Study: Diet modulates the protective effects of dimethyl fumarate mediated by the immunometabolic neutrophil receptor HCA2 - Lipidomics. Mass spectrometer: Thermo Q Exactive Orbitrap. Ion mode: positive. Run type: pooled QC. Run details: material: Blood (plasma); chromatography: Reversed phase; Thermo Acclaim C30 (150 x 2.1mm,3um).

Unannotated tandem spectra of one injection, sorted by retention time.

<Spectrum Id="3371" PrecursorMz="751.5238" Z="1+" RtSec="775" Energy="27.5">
<mz>73.9989 83.0859 91.9533 146.9821 149.0434 605.5527 627.5317</mz>
<intensity>8 9 22 100 8 12 19</intensity>
</Spectrum>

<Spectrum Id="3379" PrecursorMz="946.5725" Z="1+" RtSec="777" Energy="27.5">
<mz>86.0967 91.9477 91.9528 146.9823 328.2694 605.5522 627.5344 751.5269 810.6005 861.4260</mz>
<intensity>28 4 10 100 4 21 66 33 35 4</intensity>
</Spectrum>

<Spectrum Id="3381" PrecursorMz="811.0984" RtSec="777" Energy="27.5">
<mz>86.0967 95.0859 146.9822 184.0742 467.2539 605.5525 606.5526 627.5347 628.5356 751.5268</mz>
<intensity>30 3 100 18 5 18 3 36 4 7</intensity>
</Spectrum>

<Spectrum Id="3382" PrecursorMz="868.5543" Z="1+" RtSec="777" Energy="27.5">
<mz>86.0967 91.9507 146.9821 226.8973 324.1812 605.5483 610.6785 627.5336 751.5211 810.6035</mz>
<intensity>31 51 100 6 7 31 7 62 27 29</intensity>
</Spectrum>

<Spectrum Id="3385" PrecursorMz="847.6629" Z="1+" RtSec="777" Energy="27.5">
<mz>78.0802 91.9518 97.9641 107.0343 184.0745 255.8310 296.2900 618.0959</mz>
<intensity>11 44 14 13 100 14 14 14</intensity>
</Spectrum>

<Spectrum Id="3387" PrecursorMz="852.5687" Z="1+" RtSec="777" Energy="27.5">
<mz>86.0970 91.9493 146.9821 184.0738 185.0784 579.5343 601.5192 680.6768 725.5093 784.5895</mz>
<intensity>33 34 67 100 13 22 36 14 18 22</intensity>
</Spectrum>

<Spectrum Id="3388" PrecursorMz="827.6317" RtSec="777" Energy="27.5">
<mz>71.0982 86.0968 91.9506 162.9560 184.0739 185.0772 439.9819 492.0391 768.5028 807.7344</mz>
<intensity>2 21 13 41 100 14 3 3 5 3</intensity>
</Spectrum>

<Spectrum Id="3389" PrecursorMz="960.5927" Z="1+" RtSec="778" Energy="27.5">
<mz>91.9526 109.9598 146.9824 601.5206 605.5515 627.5324 751.5268 809.1808 810.5975</mz>
<intensity>60 17 100 34 30 73 53 18 43</intensity>
</Spectrum>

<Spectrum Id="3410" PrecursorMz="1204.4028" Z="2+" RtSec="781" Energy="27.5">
<mz>198.0891 467.2541 605.5524 606.5566 627.5341 628.5369 751.5275 752.5296 810.6003 811.6042</mz>
<intensity>5 4 34 11 98 31 77 27 100 39</intensity>
</Spectrum>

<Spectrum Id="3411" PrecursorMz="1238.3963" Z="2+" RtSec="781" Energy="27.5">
<mz>605.5507 606.5575 627.5349 628.5400 751.5264 752.5321 810.6010 811.6031 2338.6787 2422.6548</mz>
<intensity>24 5 75 19 59 21 100 31 4 4</intensity>
</Spectrum>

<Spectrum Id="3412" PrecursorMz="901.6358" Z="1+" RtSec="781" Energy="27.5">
<mz>86.0968 91.9481 91.9547 146.9813 631.2377 650.4817 650.5878 765.9195 774.5802 833.6461</mz>
<intensity>25 16 17 19 4 6 100 5 54 14</intensity>
</Spectrum>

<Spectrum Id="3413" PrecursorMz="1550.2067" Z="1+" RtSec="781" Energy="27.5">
<mz>120.1009 126.7568 137.4056 184.0737 252.8732 278.5324 328.3795 796.9558 811.6050 925.1740</mz>
<intensity>7 6 7 100 9 10 11 15 20 14</intensity>
</Spectrum>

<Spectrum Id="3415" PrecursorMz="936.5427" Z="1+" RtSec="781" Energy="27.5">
<mz>86.0967 91.9498 146.9821 427.2086 605.5493 627.5319 751.5224 753.5984 810.5950 847.9842</mz>
<intensity>31 94 100 27 35 86 54 26 34 25</intensity>
</Spectrum>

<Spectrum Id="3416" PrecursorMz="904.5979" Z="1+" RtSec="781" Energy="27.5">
<mz>86.0966 91.9536 138.0324 146.9824 481.9737 631.5600 653.5500 777.5361 836.6125 901.4163</mz>
<intensity>61 45 19 100 26 26 93 48 38 29</intensity>
</Spectrum>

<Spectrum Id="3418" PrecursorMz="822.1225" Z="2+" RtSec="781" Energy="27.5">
<mz>184.0741 237.1522 251.4103 284.8029 346.4206 430.4438 456.3578 475.1989 483.7034 1171.8417</mz>
<intensity>100 14 13 15 13 13 18 15 17 18</intensity>
</Spectrum>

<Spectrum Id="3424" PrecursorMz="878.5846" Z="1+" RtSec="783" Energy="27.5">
<mz>86.0966 91.9489 95.0859 146.9822 188.0094 467.2551 605.5520 627.5344 751.5270 810.6008</mz>
<intensity>30 3 2 100 2 4 29 71 36 30</intensity>
</Spectrum>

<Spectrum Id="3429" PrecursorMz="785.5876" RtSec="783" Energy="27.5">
<mz>86.0967 91.9489 91.9539 146.9824 184.0739 185.0779 308.8800 563.6782 580.5391 602.5198</mz>
<intensity>12 4 2 21 100 4 2 2 5 4</intensity>
</Spectrum>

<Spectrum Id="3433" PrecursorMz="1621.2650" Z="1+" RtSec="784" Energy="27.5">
<mz>146.9824 605.5540 627.5308 628.5374 650.5866 651.5905 774.5756 775.5817 810.5984 833.6550</mz>
<intensity>51 16 39 19 100 54 44 29 27 16</intensity>
</Spectrum>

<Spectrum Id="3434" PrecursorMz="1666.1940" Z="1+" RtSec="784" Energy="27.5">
<mz>146.9821 149.4062 185.6730 198.0888 537.4553 605.5530 627.5347 751.5289 810.5997</mz>
<intensity>54 5 6 5 8 35 92 53 100</intensity>
</Spectrum>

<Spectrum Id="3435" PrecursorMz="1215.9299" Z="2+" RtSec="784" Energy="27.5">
<mz>605.5514 627.5343 650.5878 651.5932 751.5250 774.5795 775.5804 810.6028 811.6012 833.6591</mz>
<intensity>30 79 100 35 63 55 28 84 29 34</intensity>
</Spectrum>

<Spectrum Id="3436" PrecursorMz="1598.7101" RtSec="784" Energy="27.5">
<mz>146.9822 198.0895 467.2570 605.5511 627.5347 628.5331 751.5272 752.5346 810.6015 811.6082</mz>
<intensity>65 7 5 39 100 7 57 5 65 6</intensity>
</Spectrum>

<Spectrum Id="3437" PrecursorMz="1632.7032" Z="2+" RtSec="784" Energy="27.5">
<mz>278.7399 627.5319 628.5378 631.4194 751.5276 752.5217 810.6008 811.6050 814.4526 851.7488</mz>
<intensity>10 63 13 12 46 18 100 26 12 15</intensity>
</Spectrum>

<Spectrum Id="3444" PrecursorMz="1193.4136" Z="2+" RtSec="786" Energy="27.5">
<mz>184.0739 411.6820 412.2119 627.5391 680.6492 751.5353 810.6098 1300.4727 1545.3712 1663.6707</mz>
<intensity>100 35 39 76 43 45 86 62 46 59</intensity>
</Spectrum>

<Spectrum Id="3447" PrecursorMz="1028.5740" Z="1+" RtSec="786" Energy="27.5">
<mz>86.0970 91.9525 146.9828 254.0932 605.5485 627.5296 678.5511 743.5494 751.5222 810.6013</mz>
<intensity>25 92 74 24 36 100 27 26 67 67</intensity>
</Spectrum>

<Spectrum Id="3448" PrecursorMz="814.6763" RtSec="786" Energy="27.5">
<mz>86.0967 91.9520 125.0003 184.0741 185.0773 186.0785</mz>
<intensity>4 2 1 100 5 2</intensity>
</Spectrum>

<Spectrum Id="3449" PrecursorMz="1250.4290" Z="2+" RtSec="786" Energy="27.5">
<mz>627.5373 650.5870 672.2548 751.5311 774.5892 810.6072 811.6083 833.6559 1750.1522 2219.6899</mz>
<intensity>46 62 20 58 29 100 38 32 25 22</intensity>
</Spectrum>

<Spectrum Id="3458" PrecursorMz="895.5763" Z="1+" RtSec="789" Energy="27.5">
<mz>86.0968 91.9484 91.9546 128.8633 146.9821 236.1165 605.5530 627.5330 751.5274 810.6055</mz>
<intensity>44 15 16 4 100 5 28 92 44 50</intensity>
</Spectrum>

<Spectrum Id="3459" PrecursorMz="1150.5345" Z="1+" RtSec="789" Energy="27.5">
<mz>86.0971 91.9496 146.9827 153.8188 209.2035 238.1525 596.3560 627.5377 751.5215 810.5976</mz>
<intensity>18 54 70 18 17 19 20 99 72 100</intensity>
</Spectrum>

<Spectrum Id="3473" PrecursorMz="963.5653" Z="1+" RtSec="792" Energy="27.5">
<mz>73.8829 86.0967 91.9535 146.9821 182.8227 218.0529 393.2585 627.5300 810.5920 824.8742</mz>
<intensity>23 29 100 83 25 32 31 85 65 38</intensity>
</Spectrum>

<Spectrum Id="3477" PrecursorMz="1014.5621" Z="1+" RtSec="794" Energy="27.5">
<mz>86.0968 91.9490 146.9822 592.1531 627.5355 684.5480 751.5303 810.0897 810.6015 838.5881</mz>
<intensity>32 42 99 15 100 16 80 17 85 18</intensity>
</Spectrum>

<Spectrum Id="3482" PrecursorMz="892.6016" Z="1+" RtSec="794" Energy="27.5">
<mz>86.0965 91.9519 146.9823 414.8385 572.4750 605.5477 627.5329 717.0908 751.5242 810.5895</mz>
<intensity>24 32 100 21 20 43 77 25 38 31</intensity>
</Spectrum>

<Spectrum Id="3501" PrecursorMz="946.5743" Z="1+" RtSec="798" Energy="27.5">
<mz>86.0968 91.9505 146.9822 605.5454 627.5342 751.5221 759.0506 810.6035</mz>
<intensity>52 41 100 27 76 52 11 49</intensity>
</Spectrum>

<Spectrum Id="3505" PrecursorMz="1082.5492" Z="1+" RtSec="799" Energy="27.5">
<mz>86.0969 91.9534 146.9823 199.9764 605.5513 627.5370 645.7170 751.5258 810.5938 1075.8470</mz>
<intensity>34 44 91 18 34 100 27 63 75 23</intensity>
</Spectrum>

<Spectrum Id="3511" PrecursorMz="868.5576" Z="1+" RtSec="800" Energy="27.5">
<mz>64.0002 91.9535 146.9822 153.8337 336.8741 388.1620 627.5338 751.5288 810.5891</mz>
<intensity>19 84 100 29 25 24 78 47 41</intensity>
</Spectrum>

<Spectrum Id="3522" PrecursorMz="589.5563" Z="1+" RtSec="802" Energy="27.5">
<mz>57.0234 57.0341 57.0704 71.0858 85.1015 91.9494 91.9546 119.1525 256.2986</mz>
<intensity>26 33 70 92 51 100 61 38 38</intensity>
</Spectrum>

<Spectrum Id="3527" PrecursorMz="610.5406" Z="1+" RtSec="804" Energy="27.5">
<mz>58.0233 88.9670 91.9518 144.0200 213.1385 299.2595 346.3353 368.3155 396.0487 610.5421</mz>
<intensity>1 1 4 1 1 2 3 1 1 100</intensity>
</Spectrum>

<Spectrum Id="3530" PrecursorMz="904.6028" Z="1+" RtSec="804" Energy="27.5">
<mz>86.0968 91.9486 91.9548 146.9822 576.0700 631.5665 653.5490 672.5275 777.5482 836.6127</mz>
<intensity>38 18 16 100 8 25 69 8 38 24</intensity>
</Spectrum>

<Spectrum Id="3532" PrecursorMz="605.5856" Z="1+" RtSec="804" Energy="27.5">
<mz>57.0704 71.0858 81.0701 83.0860 91.9522 109.1015 111.1174 224.1881 413.2444 586.5280</mz>
<intensity>40 51 35 60 100 39 42 33 39 31</intensity>
</Spectrum>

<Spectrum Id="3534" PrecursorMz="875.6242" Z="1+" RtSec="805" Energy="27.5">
<mz>86.0968 91.9480 91.9540 144.1827 146.9824 184.0739 331.6741 624.5670 748.5591 807.1531</mz>
<intensity>48 33 69 24 25 29 24 100 98 24</intensity>
</Spectrum>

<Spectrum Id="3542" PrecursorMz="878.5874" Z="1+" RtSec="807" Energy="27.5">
<mz>86.0967 91.9482 91.9541 146.9822 183.1469 605.5546 627.5339 751.5258 800.4969 810.5996</mz>
<intensity>27 6 11 100 4 28 78 32 5 25</intensity>
</Spectrum>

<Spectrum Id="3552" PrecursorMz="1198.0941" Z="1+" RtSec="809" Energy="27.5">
<mz>91.9487 91.9548 484.3676 610.5367 617.3363 779.2293</mz>
<intensity>100 80 40 98 43 49</intensity>
</Spectrum>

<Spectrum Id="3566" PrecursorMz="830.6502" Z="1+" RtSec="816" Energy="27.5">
<mz>91.9484 91.9543 140.0966 154.9176 213.7778 239.0141 260.9692 410.9514 541.4550 830.6511</mz>
<intensity>7 7 3 3 3 3 3 4 4 100</intensity>
</Spectrum>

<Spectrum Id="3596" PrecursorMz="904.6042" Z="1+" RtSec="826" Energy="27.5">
<mz>82.0237 86.0967 91.9507 146.9823 293.9443 631.5640 653.5515 671.0217 777.5442 836.6111</mz>
<intensity>8 29 33 80 8 22 100 11 40 21</intensity>
</Spectrum>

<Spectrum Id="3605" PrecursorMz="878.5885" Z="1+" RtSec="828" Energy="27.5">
<mz>86.0968 91.9489 91.9552 146.9820 603.6755 605.5500 627.5361 729.4796 751.5194 810.6047</mz>
<intensity>36 54 37 100 22 37 86 22 39 37</intensity>
</Spectrum>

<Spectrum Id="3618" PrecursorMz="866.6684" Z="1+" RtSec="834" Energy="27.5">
<mz>91.9496 91.9551 99.9853 184.0739 208.1742 495.3639 531.6151 597.1120 598.6191 866.6715</mz>
<intensity>23 10 7 83 8 8 8 9 9 100</intensity>
</Spectrum>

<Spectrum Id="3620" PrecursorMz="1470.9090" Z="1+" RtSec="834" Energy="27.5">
<mz>126.0556 138.0556 144.0666 168.0662 186.0765 204.0874 264.2691 282.2830 290.0889 618.6151</mz>
<intensity>24 19 17 9 51 100 77 9 16 14</intensity>
</Spectrum>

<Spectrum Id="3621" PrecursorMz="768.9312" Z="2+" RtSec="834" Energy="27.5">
<mz>184.0738 352.0621 409.6906 681.6054 713.6546 796.1261 1064.3547 1185.7981 1186.8030 1237.4064</mz>
<intensity>26 63 11 11 11 12 11 100 12 15</intensity>
</Spectrum>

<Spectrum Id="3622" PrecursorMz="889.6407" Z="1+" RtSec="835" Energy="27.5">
<mz>91.9514 146.9826 205.8684 224.1528 396.8631 489.4046 516.6962 638.5858 762.5739 786.8231</mz>
<intensity>58 20 13 13 15 13 16 100 50 14</intensity>
</Spectrum>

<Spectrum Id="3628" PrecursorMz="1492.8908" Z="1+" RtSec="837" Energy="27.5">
<mz>304.1141 841.0781 982.7108 1185.7991</mz>
<intensity>3 3 8 100</intensity>
</Spectrum>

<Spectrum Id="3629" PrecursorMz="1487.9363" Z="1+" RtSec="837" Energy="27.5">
<mz>126.0555 138.0556 144.0666 186.0769 204.0872 236.2019 264.2693 290.0879 444.9687 618.6222</mz>
<intensity>20 21 17 51 100 10 60 14 12 25</intensity>
</Spectrum>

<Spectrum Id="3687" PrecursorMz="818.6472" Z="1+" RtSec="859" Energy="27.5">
<mz>91.9502 150.0969 184.0736 303.9020 315.8417 330.3028 416.2498 753.8920 818.6513</mz>
<intensity>37 9 58 9 9 9 9 10 100</intensity>
</Spectrum>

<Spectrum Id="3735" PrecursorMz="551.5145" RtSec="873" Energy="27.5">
<mz>57.0704 63.9182 71.0859 83.0856 91.9536 95.0860 551.5081</mz>
<intensity>54 26 48 32 100 52 41</intensity>
</Spectrum>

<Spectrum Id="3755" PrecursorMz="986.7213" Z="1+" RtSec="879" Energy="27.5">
<mz>91.9494 219.1761 341.3069 608.2813 627.5388 850.5692</mz>
<intensity>38 33 65 12 100 51</intensity>
</Spectrum>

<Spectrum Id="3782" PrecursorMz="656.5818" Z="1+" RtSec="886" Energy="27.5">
<mz>90.1204 91.9523 418.0630 470.4868 482.8991</mz>
<intensity>61 100 71 70 70</intensity>
</Spectrum>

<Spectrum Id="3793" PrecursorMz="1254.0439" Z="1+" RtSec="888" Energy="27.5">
<mz>91.9534 350.0240 396.7898 411.3507 433.3319 455.0161 461.3595 531.9621 633.5117 643.5338</mz>
<intensity>51 17 15 18 21 16 17 15 100 83</intensity>
</Spectrum>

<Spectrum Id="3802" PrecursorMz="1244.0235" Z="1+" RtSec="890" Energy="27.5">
<mz>86.0967 91.9507 411.3493 461.3589 633.5089 652.6005 653.5986 776.5897 777.5974 835.6655</mz>
<intensity>15 22 14 10 100 27 12 20 9 12</intensity>
</Spectrum>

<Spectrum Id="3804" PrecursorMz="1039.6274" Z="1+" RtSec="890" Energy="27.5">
<mz>86.0966 91.9494 146.9823 570.2087 649.4421 652.4983 652.6026 693.3002 776.5948 835.6676</mz>
<intensity>24 19 11 5 5 8 100 5 92 41</intensity>
</Spectrum>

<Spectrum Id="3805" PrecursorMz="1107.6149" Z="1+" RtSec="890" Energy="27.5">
<mz>86.0968 91.9475 91.9537 146.9836 589.9778 652.5146 652.6030 682.9276 776.5961 835.6734</mz>
<intensity>24 11 34 10 8 9 100 8 93 46</intensity>
</Spectrum>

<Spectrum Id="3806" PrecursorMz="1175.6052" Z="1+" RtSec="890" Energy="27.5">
<mz>86.0966 91.9524 381.9646 392.1741 652.6023 776.5913 822.0688 835.6701 836.9042</mz>
<intensity>15 47 14 12 100 76 13 60 11</intensity>
</Spectrum>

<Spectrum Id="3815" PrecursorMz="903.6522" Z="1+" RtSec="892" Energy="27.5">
<mz>86.0967 91.9516 146.9822 612.6101 630.6192 652.6026 776.5958 835.6703</mz>
<intensity>21 3 12 2 1 100 52 12</intensity>
</Spectrum>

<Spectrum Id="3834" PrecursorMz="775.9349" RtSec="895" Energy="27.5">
<mz>91.9495 118.0813 172.0537 184.0741 185.0783 206.7710 352.0628 386.0115 485.5823</mz>
<intensity>15 5 5 100 12 4 10 5 6</intensity>
</Spectrum>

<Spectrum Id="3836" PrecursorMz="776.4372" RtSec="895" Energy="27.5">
<mz>91.9477 91.9538 146.9827 151.8554 184.0741 185.0774 346.3301 352.0642 652.6030 736.6393</mz>
<intensity>24 36 21 13 98 13 13 43 100 14</intensity>
</Spectrum>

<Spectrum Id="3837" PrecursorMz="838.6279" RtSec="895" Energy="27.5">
<mz>86.0968 91.9500 146.9823 148.9861 184.0738 633.5742 653.6014 654.6086 655.6168 779.6004</mz>
<intensity>52 27 94 9 37 10 28 49 100 48</intensity>
</Spectrum>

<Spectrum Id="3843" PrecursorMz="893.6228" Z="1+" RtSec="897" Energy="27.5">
<mz>86.0967 91.9487 91.9549 146.9822 184.0739 185.0751 555.7917 652.6020 776.5958 835.6569</mz>
<intensity>20 23 14 17 17 8 9 100 61 15</intensity>
</Spectrum>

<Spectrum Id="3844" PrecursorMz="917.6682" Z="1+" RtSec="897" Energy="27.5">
<mz>86.0968 91.9525 146.9826 184.0736 234.2700 390.8894 410.0318 652.6002 683.1980 776.5889</mz>
<intensity>22 41 17 13 10 10 10 100 12 54</intensity>
</Spectrum>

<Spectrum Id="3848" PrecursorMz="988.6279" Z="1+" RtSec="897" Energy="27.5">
<mz>74.9019 91.9499 296.7686 327.6629 408.1606 503.9980 652.5966 776.5897 835.6867 917.7680</mz>
<intensity>19 100 20 25 23 21 86 67 25 21</intensity>
</Spectrum>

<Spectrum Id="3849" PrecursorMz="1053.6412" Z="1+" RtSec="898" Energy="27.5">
<mz>73.9211 91.9496 182.8655 267.0703 652.6017 776.5974 835.6610 1026.0026</mz>
<intensity>11 55 13 14 100 86 36 15</intensity>
</Spectrum>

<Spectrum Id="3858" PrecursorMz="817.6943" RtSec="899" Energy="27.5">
<mz>60.0812 86.0967 91.9494 124.9999 184.0740 185.0777 186.0787</mz>
<intensity>1 4 1 1 100 14 3</intensity>
</Spectrum>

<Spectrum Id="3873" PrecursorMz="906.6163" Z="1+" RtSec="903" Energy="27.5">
<mz>86.0968 91.9472 91.9526 146.9822 482.2210 528.8267 633.5821 655.5659 779.5566 838.6105</mz>
<intensity>29 29 71 100 18 20 21 52 25 25</intensity>
</Spectrum>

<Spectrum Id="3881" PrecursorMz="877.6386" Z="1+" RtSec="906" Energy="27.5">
<mz>86.0967 91.9478 91.9531 146.9821 184.0738 340.0927 626.4875 626.5871 750.5810 809.6524</mz>
<intensity>27 3 9 21 41 3 5 100 57 14</intensity>
</Spectrum>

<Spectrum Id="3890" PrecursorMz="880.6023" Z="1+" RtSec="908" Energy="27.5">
<mz>86.0969 91.9508 146.9822 240.7885 304.2066 446.3084 607.5667 629.5496 753.5556 812.6158</mz>
<intensity>41 83 100 20 20 21 45 48 29 31</intensity>
</Spectrum>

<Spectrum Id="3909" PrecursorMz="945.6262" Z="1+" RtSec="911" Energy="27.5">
<mz>86.0967 91.9531 146.9812 220.8948 626.5038 626.5875 627.5996 750.5815 809.6454 844.4132</mz>
<intensity>16 30 7 8 8 100 7 40 15 7</intensity>
</Spectrum>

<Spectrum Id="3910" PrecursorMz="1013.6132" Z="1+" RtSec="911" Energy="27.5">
<mz>86.0969 91.9511 347.8300 435.7017 528.5546 539.3983 626.5856 750.5793 809.6500 927.1730</mz>
<intensity>26 49 16 17 17 16 100 100 53 16</intensity>
</Spectrum>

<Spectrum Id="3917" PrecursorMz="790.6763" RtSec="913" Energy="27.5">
<mz>86.0965 104.1074 125.0004 184.0741 185.0778 186.0782</mz>
<intensity>4 1 1 100 4 2</intensity>
</Spectrum>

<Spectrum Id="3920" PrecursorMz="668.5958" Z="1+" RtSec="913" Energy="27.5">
<mz>91.9494 91.9547 442.2260 627.1931 668.5988</mz>
<intensity>12 6 5 5 100</intensity>
</Spectrum>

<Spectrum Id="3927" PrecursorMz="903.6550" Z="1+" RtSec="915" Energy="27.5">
<mz>86.0968 91.9494 105.9021 145.8852 146.9823 296.9572 652.6021 776.5955 776.7133 835.6609</mz>
<intensity>33 31 8 10 12 11 100 57 12 20</intensity>
</Spectrum>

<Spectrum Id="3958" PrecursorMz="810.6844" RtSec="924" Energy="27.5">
<mz>86.0966 91.9491 146.9825 184.0741 202.0507 264.2702 575.5683 626.5857 627.5941 751.5776</mz>
<intensity>25 11 21 100 5 33 5 8 49 18</intensity>
</Spectrum>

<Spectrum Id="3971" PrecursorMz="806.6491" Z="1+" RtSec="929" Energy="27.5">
<mz>91.9532 184.0741 387.2897 626.5864 644.6062 806.6503</mz>
<intensity>2 3 1 1 1 100</intensity>
</Spectrum>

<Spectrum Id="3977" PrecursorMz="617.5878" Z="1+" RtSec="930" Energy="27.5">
<mz>57.0341 57.0704 57.8997 71.0858 76.0548 85.1013 91.9502 91.9552 128.0110 338.2669</mz>
<intensity>57 67 29 85 29 33 100 33 32 33</intensity>
</Spectrum>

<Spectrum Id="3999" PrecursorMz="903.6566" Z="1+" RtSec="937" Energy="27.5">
<mz>86.0968 91.9480 91.9534 146.9826 184.0742 652.6019 727.2886 776.5957 779.3472 835.6674</mz>
<intensity>21 11 25 18 13 100 8 55 7 15</intensity>
</Spectrum>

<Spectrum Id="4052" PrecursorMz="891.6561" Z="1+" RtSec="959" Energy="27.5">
<mz>79.8989 80.0298 84.9544 86.0967 91.9493 146.9824 442.8436 640.6021 764.5967 823.6622</mz>
<intensity>4 5 5 20 17 21 5 100 70 14</intensity>
</Spectrum>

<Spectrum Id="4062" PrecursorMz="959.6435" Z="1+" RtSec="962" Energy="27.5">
<mz>86.0968 91.9517 146.9826 176.1835 364.2588 640.6027 663.4819 721.9810 764.5889 823.6741</mz>
<intensity>22 43 23 10 11 100 13 13 61 26</intensity>
</Spectrum>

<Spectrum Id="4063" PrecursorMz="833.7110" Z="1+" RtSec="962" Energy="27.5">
<mz>86.0966 91.9531 104.0703 184.0738 190.9244 507.0526 574.4565 581.9158 729.1205 785.0151</mz>
<intensity>5 14 4 100 4 5 3 4 5 5</intensity>
</Spectrum>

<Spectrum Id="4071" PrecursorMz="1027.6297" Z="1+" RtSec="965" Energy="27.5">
<mz>86.0966 91.9501 182.8134 640.6023 679.6184 764.6021 823.6594</mz>
<intensity>19 85 22 100 20 82 41</intensity>
</Spectrum>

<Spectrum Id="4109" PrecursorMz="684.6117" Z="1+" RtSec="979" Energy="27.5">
<mz>52.9868 91.9503 110.1003 119.0216</mz>
<intensity>17 100 21 28</intensity>
</Spectrum>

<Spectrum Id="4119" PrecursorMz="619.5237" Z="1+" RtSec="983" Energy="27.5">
<mz>57.0702 63.9445 91.9511 106.9322 163.8911 175.8601 264.2701 265.2721 483.0981 619.5294</mz>
<intensity>24 23 100 28 26 24 52 84 27 55</intensity>
</Spectrum>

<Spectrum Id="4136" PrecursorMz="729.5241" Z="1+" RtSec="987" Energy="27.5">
<mz>91.9486 135.9222 296.1368 661.5327</mz>
<intensity>30 20 25 100</intensity>
</Spectrum>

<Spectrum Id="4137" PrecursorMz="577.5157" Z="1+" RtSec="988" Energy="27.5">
<mz>52.0624 91.9530 262.7384 577.5197</mz>
<intensity>14 31 18 100</intensity>
</Spectrum>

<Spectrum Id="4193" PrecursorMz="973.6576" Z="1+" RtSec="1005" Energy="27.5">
<mz>86.0968 91.9487 91.9548 103.1262 146.9826 249.8041 654.6189 778.6094 837.6851</mz>
<intensity>17 18 15 5 14 6 100 56 16</intensity>
</Spectrum>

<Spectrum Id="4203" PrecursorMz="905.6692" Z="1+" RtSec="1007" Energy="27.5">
<mz>71.0734 86.0968 91.9515 146.9822 629.8013 632.6312 654.6183 778.4714 778.6120 837.6838</mz>
<intensity>2 26 10 17 2 2 100 4 64 17</intensity>
</Spectrum>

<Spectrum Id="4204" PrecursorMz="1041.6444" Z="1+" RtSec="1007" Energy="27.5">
<mz>86.0968 91.9475 91.9536 133.0258 146.9823 260.1042 274.0006 654.6167 778.6122 837.6911</mz>
<intensity>11 16 33 6 8 7 8 100 92 41</intensity>
</Spectrum>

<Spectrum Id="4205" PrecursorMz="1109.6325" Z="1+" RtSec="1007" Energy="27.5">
<mz>86.0970 91.9536 146.9819 220.0473 528.1393 602.0862 654.6191 778.6103 837.6885</mz>
<intensity>18 41 13 8 11 9 85 100 40</intensity>
</Spectrum>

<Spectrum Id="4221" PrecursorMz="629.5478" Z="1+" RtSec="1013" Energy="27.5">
<mz>71.0894 91.9505 155.0252 182.9478 258.3116 310.7859 342.1173 530.2128 629.5511</mz>
<intensity>18 57 20 22 22 22 23 22 100</intensity>
</Spectrum>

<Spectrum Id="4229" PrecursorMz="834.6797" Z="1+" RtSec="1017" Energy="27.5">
<mz>91.9499 184.0748 654.6141 834.6823</mz>
<intensity>2 1 1 100</intensity>
</Spectrum>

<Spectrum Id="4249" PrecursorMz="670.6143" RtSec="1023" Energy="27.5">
<mz>91.9480 91.9540 95.0861 183.1768 257.0232 311.1564 439.3783 453.3977 477.0229 670.6126</mz>
<intensity>10 19 13 12 8 9 12 18 8 100</intensity>
</Spectrum>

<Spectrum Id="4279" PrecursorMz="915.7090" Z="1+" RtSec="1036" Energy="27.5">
<mz>91.9536 138.1109 147.8871 317.2105 371.2839 407.7567 635.4659 915.7079</mz>
<intensity>37 12 11 34 13 11 46 100</intensity>
</Spectrum>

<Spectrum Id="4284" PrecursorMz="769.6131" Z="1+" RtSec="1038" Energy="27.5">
<mz>54.3176 66.2974 67.4300 70.7958 91.9509 183.1495 769.6132</mz>
<intensity>6 6 6 6 32 6 100</intensity>
</Spectrum>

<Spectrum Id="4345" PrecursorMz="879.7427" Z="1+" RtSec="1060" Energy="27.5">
<mz>81.0701 91.9477 91.9538 93.0700 95.0859 135.1178 184.0738 415.3615 439.3549 585.8859</mz>
<intensity>43 48 100 32 41 33 41 43 33 35</intensity>
</Spectrum>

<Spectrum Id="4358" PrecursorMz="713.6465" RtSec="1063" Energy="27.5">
<mz>71.0856 91.9498 95.0858 96.0887 110.0604 192.0571 217.2045 495.4311 496.4373 524.4663</mz>
<intensity>38 100 37 36 37 31 32 52 44 32</intensity>
</Spectrum>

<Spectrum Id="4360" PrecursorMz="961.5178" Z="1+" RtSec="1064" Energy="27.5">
<mz>90.9771 91.9522 91.9634 158.9648 226.9528 233.0505 507.2116 846.6884</mz>
<intensity>35 100 19 38 60 21 19 26</intensity>
</Spectrum>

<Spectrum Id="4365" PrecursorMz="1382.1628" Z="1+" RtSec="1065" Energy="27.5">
<mz>411.3478 439.3779 461.3639 467.4125 489.3932 493.4250 515.4086 543.4417 689.5719 715.5876</mz>
<intensity>7 9 5 6 11 5 9 6 36 100</intensity>
</Spectrum>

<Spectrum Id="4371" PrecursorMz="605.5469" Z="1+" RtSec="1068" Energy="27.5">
<mz>91.9508 93.0370 175.0913 213.8873 385.2382 605.5440</mz>
<intensity>32 12 12 13 13 100</intensity>
</Spectrum>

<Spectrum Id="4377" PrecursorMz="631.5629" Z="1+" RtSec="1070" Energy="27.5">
<mz>91.9506 91.9557 93.0220 286.3386 369.1337 517.7328 568.2242 631.5648</mz>
<intensity>66 19 17 19 21 19 18 100</intensity>
</Spectrum>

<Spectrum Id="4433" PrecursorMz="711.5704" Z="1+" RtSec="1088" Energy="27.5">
<mz>91.9518 112.1470 137.9053 287.9557 325.2164 343.2258 377.2481 611.6415 680.4997 711.5689</mz>
<intensity>98 18 22 22 100 59 24 23 21 84</intensity>
</Spectrum>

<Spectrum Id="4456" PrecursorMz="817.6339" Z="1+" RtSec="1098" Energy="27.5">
<mz>91.9522 184.0739 253.1331 276.2184 324.3753 423.8456 467.4092 771.3431 779.2726 817.6305</mz>
<intensity>100 33 27 28 27 26 42 30 32 77</intensity>
</Spectrum>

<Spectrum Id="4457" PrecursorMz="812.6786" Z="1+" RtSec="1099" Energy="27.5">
<mz>57.0703 81.0703 91.9489 91.9551 95.0862 184.0737 238.0940 467.4124 488.2646 503.7947</mz>
<intensity>33 40 95 47 46 100 30 93 33 32</intensity>
</Spectrum>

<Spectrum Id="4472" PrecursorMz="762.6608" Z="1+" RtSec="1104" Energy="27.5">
<mz>57.0705 71.0610 91.9490 184.0744 201.0674 257.8157 280.3115 374.3730</mz>
<intensity>28 29 100 49 31 32 37 33</intensity>
</Spectrum>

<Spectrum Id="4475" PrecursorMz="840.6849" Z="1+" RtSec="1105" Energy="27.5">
<mz>91.9476 91.9531 131.0739 278.2607 656.8787</mz>
<intensity>47 100 32 32 37</intensity>
</Spectrum>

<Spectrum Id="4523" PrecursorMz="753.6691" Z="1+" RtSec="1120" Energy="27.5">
<mz>53.9565 59.0608 79.9762 91.9486 141.9541</mz>
<intensity>34 57 41 100 39</intensity>
</Spectrum>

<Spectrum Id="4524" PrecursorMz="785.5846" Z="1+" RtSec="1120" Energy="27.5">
<mz>90.9770 91.9541 182.8957 184.0748 406.6960 489.3946 495.4442 507.2553 517.4269 717.6020</mz>
<intensity>10 21 9 14 9 16 22 8 15 100</intensity>
</Spectrum>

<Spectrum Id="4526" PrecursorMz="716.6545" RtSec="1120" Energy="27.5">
<mz>57.0703 95.0858 96.0893 109.1016 183.1747 439.3795 470.4207 489.3899 495.4453 499.4504</mz>
<intensity>69 85 62 65 62 63 82 63 100 75</intensity>
</Spectrum>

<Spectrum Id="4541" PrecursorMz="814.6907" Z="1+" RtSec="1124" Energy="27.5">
<mz>91.9521 124.0476 156.0078 184.0742 221.9037</mz>
<intensity>100 20 21 43 21</intensity>
</Spectrum>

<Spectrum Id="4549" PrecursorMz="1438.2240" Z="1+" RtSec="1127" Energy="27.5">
<mz>439.3792 461.3610 467.4066 489.3899 495.4409 517.4259 521.4593 543.4404 717.6019 743.6181</mz>
<intensity>9 12 3 4 5 7 11 12 50 100</intensity>
</Spectrum>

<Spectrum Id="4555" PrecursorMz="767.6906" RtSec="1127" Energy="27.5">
<mz>63.9785 91.9536 95.0858 159.8542 253.8104 265.8483 299.3409 312.9604</mz>
<intensity>23 100 30 30 28 29 28 30</intensity>
</Spectrum>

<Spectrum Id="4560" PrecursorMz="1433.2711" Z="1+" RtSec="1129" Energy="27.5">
<mz>482.8959 515.1478 520.1600 715.4088 1105.1603</mz>
<intensity>73 75 88 79 100</intensity>
</Spectrum>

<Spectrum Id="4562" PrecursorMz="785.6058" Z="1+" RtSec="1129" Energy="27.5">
<mz>91.9508 112.8466 184.0739 206.0082 321.1169 420.0378 563.1970 623.7861 717.5997</mz>
<intensity>100 24 41 26 30 25 29 24 78</intensity>
</Spectrum>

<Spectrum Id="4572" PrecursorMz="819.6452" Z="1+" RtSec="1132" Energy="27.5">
<mz>58.9553 91.9523 299.3417 354.3298 447.3972 473.4035 500.4746 819.6407</mz>
<intensity>21 47 25 28 25 25 26 100</intensity>
</Spectrum>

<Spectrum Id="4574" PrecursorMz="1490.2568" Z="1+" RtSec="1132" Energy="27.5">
<mz>277.1325 305.1881 713.6750 770.6370</mz>
<intensity>73 74 100 89</intensity>
</Spectrum>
